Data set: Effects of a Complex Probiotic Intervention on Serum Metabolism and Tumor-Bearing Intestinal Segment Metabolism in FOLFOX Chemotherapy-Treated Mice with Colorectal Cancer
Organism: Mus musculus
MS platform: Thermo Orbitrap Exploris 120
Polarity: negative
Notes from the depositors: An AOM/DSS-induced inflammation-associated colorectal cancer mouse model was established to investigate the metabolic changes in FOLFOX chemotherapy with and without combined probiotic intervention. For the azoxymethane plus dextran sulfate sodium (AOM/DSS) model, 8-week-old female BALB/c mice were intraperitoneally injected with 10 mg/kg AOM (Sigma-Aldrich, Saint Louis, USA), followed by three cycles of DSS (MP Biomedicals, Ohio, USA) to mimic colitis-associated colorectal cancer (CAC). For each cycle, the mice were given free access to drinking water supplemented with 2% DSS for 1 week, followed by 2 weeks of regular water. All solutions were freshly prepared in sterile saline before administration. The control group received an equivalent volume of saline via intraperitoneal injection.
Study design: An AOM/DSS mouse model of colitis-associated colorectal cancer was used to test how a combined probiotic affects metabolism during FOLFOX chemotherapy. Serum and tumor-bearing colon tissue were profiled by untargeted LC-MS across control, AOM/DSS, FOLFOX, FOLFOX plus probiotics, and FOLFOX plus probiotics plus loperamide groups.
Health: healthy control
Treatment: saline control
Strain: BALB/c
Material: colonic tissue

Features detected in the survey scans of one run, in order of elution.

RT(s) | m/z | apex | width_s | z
69 | 697.328 | 2.9e5 | 14 | -
69 | 942.012 | 2.6e5 | 14 | -
69 | 695.995 | 3.9e5 | 15 | -
69 | 355.983 | 1.9e5 | 5 | -
69 | 875.336 | 1.9e5 | 5 | -
69 | 944.676 | 1.5e5 | 15 | -
69 | 944.757 | 1.5e5 | 4 | -
70 | 695.330 | 4.3e5 | 15 | -
70 | 87.972 | 3.8e5 | 15 | -
70 | 980.676 | 3.7e5 | 7 | -
70 | 1016.011 | 3.1e5 | 13 | -
70 | 982.010 | 3.0e5 | 15 | -
70 | 1105.017 | 2.4e5 | 11 | 1
70 | 1014.682 | 2.4e5 | 14 | -
70 | 1034.346 | 2.2e5 | 3 | -
70 | 784.334 | 2.1e5 | 14 | -
70 | 946.256 | 1.9e5 | 9 | -
70 | 497.658 | 1.8e5 | 7 | -
70 | 1032.350 | 1.7e5 | 13 | -
70 | 676.998 | 1.5e5 | 5 | -
71 | 72.943 | 4.9e5 | 16 | -
71 | 1050.682 | 3.5e5 | 15 | 1
71 | 1033.681 | 2.3e5 | 14 | -
71 | 834.676 | 1.8e5 | 7 | -
71 | 1010.764 | 1.7e5 | 11 | 2
71 | 369.060 | 9.5e5 | 4 | -
71 | 281.014 | 5.0e5 | 11 | -
71 | 944.010 | 4.9e5 | 15 | -
71 | 382.054 | 3.5e5 | 3 | -
71 | 1014.013 | 3.3e5 | 10 | -
71 | 1035.014 | 2.1e5 | 14 | -
71 | 977.349 | 2.0e5 | 6 | -
71 | 943.345 | 1.9e5 | 11 | -
72 | 279.011 | 6.7e5 | 11 | -
72 | 410.085 | 5.5e5 | 5 | -
72 | 1052.677 | 4.1e5 | 13 | -
72 | 980.012 | 3.8e5 | 15 | -
72 | 379.099 | 3.3e5 | 4 | -
72 | 1053.344 | 3.1e5 | 15 | -
72 | 801.337 | 2.5e5 | 13 | -
72 | 278.917 | 2.5e5 | 3 | -
72 | 1054.678 | 2.1e5 | 11 | -
72 | 282.895 | 2.0e5 | 5 | -
72 | 193.024 | 2.0e5 | 28 | -
72 | 943.763 | 2.0e5 | 6 | -
72 | 1077.519 | 1.6e5 | 13 | -
73 | 340.079 | 1.1e6 | 7 | 1
73 | 421.215 | 8.4e5 | 13 | 1
73 | 329.232 | 5.4e5 | 5 | -
73 | 192.989 | 4.8e5 | 5 | -
73 | 276.028 | 4.3e5 | 7 | -
73 | 303.137 | 4.3e5 | 5 | -
73 | 304.895 | 4.2e5 | 6 | -
73 | 277.013 | 3.8e5 | 6 | -
73 | 363.208 | 3.4e5 | 13 | -
73 | 535.259 | 3.1e5 | 6 | -
73 | 979.346 | 3.0e5 | 11 | -
73 | 836.506 | 3.0e5 | 11 | -
73 | 532.260 | 2.9e5 | 7 | -
73 | 947.006 | 2.7e5 | 14 | -
73 | 228.980 | 2.7e5 | 9 | -
73 | 229.008 | 2.6e5 | 8 | -
73 | 172.024 | 2.5e5 | 7 | -
73 | 250.947 | 2.5e5 | 5 | -
73 | 243.048 | 2.4e5 | 6 | -
73 | 192.022 | 2.0e5 | 6 | -
73 | 320.869 | 1.8e5 | 4 | -
73 | 1018.773 | 1.8e5 | 5 | -
73 | 561.275 | 1.7e5 | 4 | -
73 | 241.011 | 2.1e6 | 9 | 1
73 | 223.996 | 1.4e6 | 7 | -
73 | 259.022 | 1.1e6 | 7 | -
73 | 229.047 | 1.0e6 | 5 | -
73 | 172.004 | 9.9e5 | 6 | -
73 | 229.011 | 7.2e5 | 9 | -
73 | 103.003 | 6.6e5 | 13 | -
73 | 205.028 | 6.5e5 | 6 | -
73 | 154.036 | 4.9e5 | 7 | -
73 | 231.044 | 4.1e5 | 5 | -
73 | 225.993 | 4.1e5 | 7 | -
73 | 838.669 | 3.8e5 | 10 | -
73 | 228.977 | 3.5e5 | 9 | -
73 | 198.017 | 3.4e5 | 23 | -
73 | 302.898 | 3.2e5 | 7 | -
73 | 268.918 | 3.1e5 | 5 | -
73 | 329.151 | 2.8e5 | 10 | -
73 | 293.051 | 2.7e5 | 4 | -
73 | 387.192 | 2.4e5 | 5 | -
73 | 237.096 | 2.3e5 | 6 | -
73 | 197.056 | 2.3e5 | 7 | -
73 | 303.011 | 2.1e5 | 9 | -
73 | 294.178 | 2.0e5 | 7 | -
73 | 266.043 | 1.9e5 | 5 | -
73 | 172.995 | 1.8e5 | 4 | -
73 | 148.028 | 1.7e5 | 5 | -
73 | 240.019 | 1.6e5 | 5 | -
73 | 245.077 | 1.6e5 | 3 | -
73 | 205.035 | 1.6e5 | 34 | -
73 | 209.998 | 1.6e5 | 7 | -
73 | 499.654 | 1.5e5 | 14 | -
